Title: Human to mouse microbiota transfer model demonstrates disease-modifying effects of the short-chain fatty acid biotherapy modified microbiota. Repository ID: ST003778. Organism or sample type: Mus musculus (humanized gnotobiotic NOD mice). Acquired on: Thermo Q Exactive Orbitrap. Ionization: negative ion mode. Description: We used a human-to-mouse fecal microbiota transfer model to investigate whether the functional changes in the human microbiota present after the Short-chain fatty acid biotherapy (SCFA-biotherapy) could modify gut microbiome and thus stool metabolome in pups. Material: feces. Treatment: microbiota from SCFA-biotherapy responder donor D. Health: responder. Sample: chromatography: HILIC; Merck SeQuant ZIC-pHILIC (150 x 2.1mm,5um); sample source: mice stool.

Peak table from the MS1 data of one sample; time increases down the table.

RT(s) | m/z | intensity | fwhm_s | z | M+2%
751 | 278.0880 | 1.5e6 | 30 | - | -
751 | 304.0499 | 1.1e6 | 16 | 1 | -
751 | 137.0351 | 6.8e5 | 33 | - | -
751 | 242.1143 | 4.8e5 | 17 | - | -
751 | 227.0670 | 4.3e5 | 15 | - | -
751 | 144.9576 | 4.3e5 | 15 | - | -
751 | 226.9999 | 4.2e5 | 14 | - | -
751 | 222.0080 | 4.0e5 | 18 | - | -
752 | 228.0989 | 1.8e6 | 19 | - | -
752 | 185.0124 | 1.7e6 | 15 | - | -
752 | 136.0879 | 1.5e6 | 22 | - | -
752 | 258.0980 | 1.5e6 | 54 | - | -
752 | 345.0805 | 7.8e5 | 18 | - | -
752 | 324.1019 | 5.8e5 | 19 | - | -
752 | 197.0562 | 5.4e5 | 18 | - | -
752 | 222.9148 | 3.7e5 | 29 | - | -
752 | 193.0173 | 3.4e5 | 16 | - | -
752 | 220.0727 | 3.3e5 | 34 | - | -
752 | 199.0613 | 2.8e5 | 20 | - | -
753 | 249.0051 | 1.0e6 | 18 | - | -
753 | 174.0407 | 7.8e5 | 18 | - | -
753 | 341.0990 | 6.2e5 | 22 | - | -
753 | 364.1148 | 4.0e5 | 14 | - | -
753 | 242.0515 | 3.9e5 | 10 | - | -
753 | 210.0882 | 3.7e5 | 17 | - | -
753 | 275.0232 | 3.5e5 | 24 | - | -
753 | 317.0998 | 2.9e5 | 54 | - | -
754 | 327.0871 | 3.2e5 | 24 | - | -
755 | 175.0611 | 8.9e5 | 22 | - | -
755 | 175.0247 | 5.9e5 | 18 | - | -
755 | 341.1468 | 4.4e5 | 14 | - | -
755 | 192.9812 | 4.2e5 | 14 | - | -
755 | 203.9973 | 4.1e5 | 17 | - | -
756 | 257.0780 | 1.0e6 | 31 | - | -
756 | 325.1011 | 5.6e5 | 18 | - | -
756 | 132.0302 | 3.6e5 | 14 | - | -
756 | 200.9841 | 3.5e5 | 12 | - | -
756 | 162.0187 | 3.1e5 | 23 | - | -
757 | 300.1202 | 1.9e6 | 34 | - | -
757 | 158.0822 | 1.6e6 | 34 | - | -
757 | 154.0256 | 5.5e5 | 13 | - | -
757 | 132.5354 | 3.9e5 | 25 | - | -
757 | 322.0997 | 3.2e5 | 23 | - | -
757 | 339.0725 | 3.1e5 | 25 | - | -
758 | 403.1208 | 4.8e5 | 21 | - | -
758 | 175.0723 | 1.7e6 | 23 | - | -
758 | 168.0777 | 1.5e6 | 15 | - | -
758 | 266.0782 | 1.2e6 | 34 | - | -
758 | 293.1118 | 8.9e5 | 15 | - | -
758 | 201.0772 | 8.0e5 | 47 | - | -
758 | 202.0601 | 7.1e5 | 26 | - | -
758 | 182.0128 | 4.8e5 | 13 | - | -
758 | 361.1619 | 4.3e5 | 24 | - | -
758 | 382.1404 | 3.9e5 | 20 | - | -
758 | 159.0410 | 3.8e5 | 13 | - | -
758 | 171.0662 | 3.7e5 | 21 | - | -
758 | 198.0396 | 3.4e5 | 16 | - | -
759 | 352.0428 | 1.1e6 | 14 | 1 | -
759 | 155.0020 | 7.1e5 | 12 | - | -
759 | 278.0451 | 5.3e5 | 12 | - | -
759 | 160.0979 | 3.4e5 | 10 | - | -
760 | 163.0611 | 2.2e6 | 24 | - | -
760 | 292.1050 | 8.3e5 | 33 | - | -
760 | 252.0878 | 6.1e5 | 17 | - | -
760 | 304.0665 | 5.3e5 | 24 | - | -
760 | 276.0732 | 4.5e5 | 22 | - | -
760 | 333.0284 | 4.3e5 | 19 | - | -
760 | 244.0219 | 4.0e5 | 18 | - | -
760 | 176.0928 | 3.1e5 | 16 | - | -
761 | 381.1393 | 2.1e6 | 22 | - | -
761 | 154.0145 | 1.5e6 | 25 | - | -
761 | 409.0419 | 8.5e5 | 34 | - | -
761 | 798.1580 | 3.8e5 | 21 | - | -
761 | 141.0193 | 2.8e5 | 38 | - | -
762 | 245.0431 | 2.7e6 | 22 | - | -
762 | 287.0521 | 1.3e6 | 17 | - | -
762 | 287.1249 | 5.8e5 | 24 | - | -
762 | 391.1357 | 4.7e5 | 21 | - | -
762 | 389.0558 | 4.2e5 | 20 | - | -
763 | 289.1404 | 8.8e5 | 44 | - | -
763 | 120.0698 | 6.7e5 | 15 | - | -
763 | 213.0881 | 5.2e5 | 22 | - | -
763 | 297.1038 | 4.6e5 | 23 | - | -
763 | 160.0403 | 3.9e5 | 23 | - | -
763 | 370.1254 | 3.3e5 | 23 | - | -
763 | 234.0980 | 3.1e5 | 55 | - | -
763 | 301.1263 | 2.8e5 | 50 | - | -
764 | 162.9600 | 2.7e6 | 94 | - | -
764 | 297.1205 | 9.1e5 | 20 | - | -
764 | 343.1024 | 9.0e5 | 32 | - | -
764 | 373.1248 | 5.9e5 | 24 | - | -
764 | 321.0285 | 4.5e5 | 18 | - | -
765 | 178.0720 | 2.2e6 | 18 | - | -
765 | 199.0282 | 1.4e6 | 16 | - | -
765 | 110.0246 | 4.7e5 | 34 | - | -
765 | 250.1294 | 4.2e5 | 11 | - | -
765 | 365.1348 | 3.3e5 | 76 | - | -
766 | 203.0672 | 2.7e6 | 27 | 1 | -
766 | 196.0726 | 1.6e6 | 23 | - | -
766 | 169.0176 | 4.8e5 | 14 | - | -
